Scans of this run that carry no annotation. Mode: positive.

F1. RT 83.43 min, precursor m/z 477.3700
# m/z (Th),RA
469.147,86
461.178,88
460.477,999
458.538,232
446.963,38
446.108,57
442.457,66
436.232,61
435.341,86
420.409,50
419.328,385
418.197,104
417.471,215
415.508,75
403.336,68
395.356,77
393.317,157
392.329,158
390.156,76
389.387,48
371.145,71
365.379,93
361.444,60
349.418,45
347.398,43
345.382,44
315.328,52
312.326,44
296.182,42
254.822,61
179.144,50

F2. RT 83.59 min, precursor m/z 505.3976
# m/z (Th),RA
497.181,231
489.328,88
488.476,336
487.660,999
486.926,60
477.542,83
470.904,41
462.558,82
461.111,115
459.682,32
447.502,388
445.471,230
435.652,47
427.465,26
423.656,47
420.991,85
420.218,128
415.354,82
389.400,56
387.401,48
377.376,59
364.425,54
355.283,80
327.380,31
323.226,29
315.287,28
283.200,33
281.262,30
269.107,26
237.269,27
227.206,71
211.195,30
108.042,28

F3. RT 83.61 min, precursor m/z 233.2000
# m/z (Th),RA
218.264,131
216.962,112
216.231,977
199.200,35
192.123,75
173.069,999
169.136,78
165.205,102
159.207,101
147.103,55
144.102,63
138.004,185
128.156,39
112.123,38
102.006,35
58.080,51

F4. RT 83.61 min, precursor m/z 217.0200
# m/z (Th),RA
217.018,999
203.023,6
200.143,9
199.107,6
189.091,11
189.054,6
180.176,6
175.113,9
174.970,8
174.149,6
173.081,43
161.132,6
161.059,6
158.947,71
158.012,18
157.934,26
157.096,12
156.102,15
155.070,63
143.070,12
133.100,5
130.907,6
125.060,7
114.091,13
111.044,16
103.917,5
98.976,10

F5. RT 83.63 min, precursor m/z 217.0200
# m/z (Th),RA
199.227,999
198.246,323
181.095,95
176.090,298
174.154,114
161.155,132
158.167,214
145.107,47
135.929,86
135.165,26
117.098,42
113.076,47

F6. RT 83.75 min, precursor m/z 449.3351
# m/z (Th),RA
371.805,999
360.721,846
166.130,827
153.804,717
125.959,961

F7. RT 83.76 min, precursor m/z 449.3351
# m/z (Th),RA
434.155,32
433.295,133
432.484,283
431.487,999
407.278,58
405.400,130
391.390,307
390.374,41
389.427,234
388.812,78
386.841,33
378.240,37
375.342,65
374.673,27
368.278,39
365.297,160
364.274,92
361.430,43
346.374,36
345.224,31
343.284,41
335.371,37
333.401,27
332.413,41
331.205,88
319.113,25
307.381,38
249.287,28
241.041,27
213.228,27
179.209,30

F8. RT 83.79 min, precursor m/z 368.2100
# m/z (Th),RA
351.412,999
331.703,358
327.305,341
326.328,431
310.345,610
309.349,163
307.697,511
296.302,125
294.311,105
287.200,257
282.309,171
279.313,143
275.942,344
271.829,222
262.036,148
193.851,129
193.125,129
182.220,202
175.194,122
155.135,152
133.056,493
123.101,197

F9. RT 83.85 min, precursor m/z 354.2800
# m/z (Th),RA
337.369,434
295.233,21
269.256,28
175.912,27
175.120,796
118.149,412
103.105,999

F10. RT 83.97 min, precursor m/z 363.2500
# m/z (Th),RA
346.345,166
345.328,999
335.404,73
329.330,30
328.315,38
327.380,105
321.364,175
320.692,35
317.228,57
307.280,175
306.332,174
305.230,381
304.265,175
303.113,179
289.361,91
288.025,61
279.231,36
277.905,55
276.311,31
265.296,165
259.237,36
247.981,75
247.063,729
244.186,41
243.172,39
237.102,36
235.949,29
233.246,82
219.164,39
217.144,34
191.235,41
173.154,36
168.973,49
153.199,36
149.089,194
99.131,339

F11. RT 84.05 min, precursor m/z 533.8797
# m/z (Th),RA
528.044,50
526.310,61
518.428,42
517.482,241
516.660,824
515.716,999
512.132,46
506.864,56
501.652,41
497.677,130
493.070,74
491.443,155
490.490,247
489.533,69
476.454,223
475.250,681
474.206,556
473.388,278
471.325,59
460.557,51
459.474,86
450.372,68
449.301,299
448.513,86
446.467,57
444.950,52
433.404,86
431.764,137
419.319,54
417.680,86
416.212,219
414.884,60
403.494,44
390.684,59
387.470,44
343.406,62

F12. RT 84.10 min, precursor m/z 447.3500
# m/z (Th),RA
431.302,284
430.488,105
429.515,285
411.501,37
405.424,25
403.427,25
390.482,32
387.446,97
385.318,22
363.329,32
362.086,35
343.377,21
307.352,240
289.189,999
149.145,21
141.127,494
99.086,98

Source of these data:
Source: Homo sapiens
Mass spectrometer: LTQ Orbitrap Velos
Study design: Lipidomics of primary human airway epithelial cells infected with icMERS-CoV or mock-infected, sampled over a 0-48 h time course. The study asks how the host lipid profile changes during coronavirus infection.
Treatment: mock infection
Time: 48 h
Method: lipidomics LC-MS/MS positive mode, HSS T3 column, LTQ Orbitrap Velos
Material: primary human airway epithelial cells
Project: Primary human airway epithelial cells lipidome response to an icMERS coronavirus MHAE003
